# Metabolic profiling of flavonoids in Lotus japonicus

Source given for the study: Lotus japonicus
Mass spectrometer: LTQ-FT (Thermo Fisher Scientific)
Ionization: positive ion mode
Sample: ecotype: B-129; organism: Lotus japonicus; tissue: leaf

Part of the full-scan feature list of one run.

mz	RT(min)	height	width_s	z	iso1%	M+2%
368.0950	27.55	7.9e3	11	-	-	-
619.1629	27.57	2.6e4	10	1	32	-
249.2057	27.59	1.7e4	14	-	-	-
298.5909	27.59	7.5e3	9	2	23	-
308.0004	27.61	1.9e4	7	-	-	-
403.1924	27.64	9.8e3	11	-	-	-
423.2398	27.66	1.6e4	7	2	39	-
845.4716	27.66	8.2e3	7	1	49	-
611.1602	27.67	1.9e4	8	1	32	-
1026.5602	27.71	1.2e4	7	1	69	-
513.7753	27.71	1.1e4	7	2	56	-
342.8545	27.71	9.0e3	5	-	-	-
271.1877	27.72	2.3e4	20	1	18	-
381.1325	27.72	1.7e4	10	-	-	-
714.8785	27.72	1.6e4	7	2	83	-
573.2287	27.76	1.4e4	9	1	21	-
578.1840	27.76	7.5e3	12	-	-	-
386.0879	27.78	1.3e4	10	-	-	-
941.2521	27.81	2.2e4	8	1	40	-
249.2057	27.81	1.7e4	12	1	20	-
308.0004	27.81	1.7e4	13	-	-	-
511.1419	27.81	1.4e4	7	-	-	-
595.1653	27.81	8.4e3	8	-	-	-
757.2179	27.81	8.2e3	5	-	-	-
703.8823	27.83	1.7e4	10	2	47	-
795.1944	27.84	2.5e4	9	1	40	7
703.6316	27.84	1.5e4	6	2	68	-
563.3075	27.84	1.3e4	10	-	-	-
563.7089	27.84	7.6e3	7	-	-	-
386.6069	27.84	7.5e3	5	2	30	-
440.1483	27.86	2.1e4	8	1	24	-
309.9975	27.86	1.9e4	32	-	-	-
563.1068	27.86	1.3e4	6	-	-	-
308.0004	27.88	2.1e4	11	-	-	-
563.5078	27.88	1.2e4	8	-	-	-
476.1682	27.88	1.0e4	10	1	18	-
304.6405	27.91	9.1e3	43	-	-	-
1118.7205	27.94	1.7e4	266	-	-	-
786.3318	27.98	2.3e4	8	1	31	-
235.1803	27.98	2.1e4	31	-	-	-
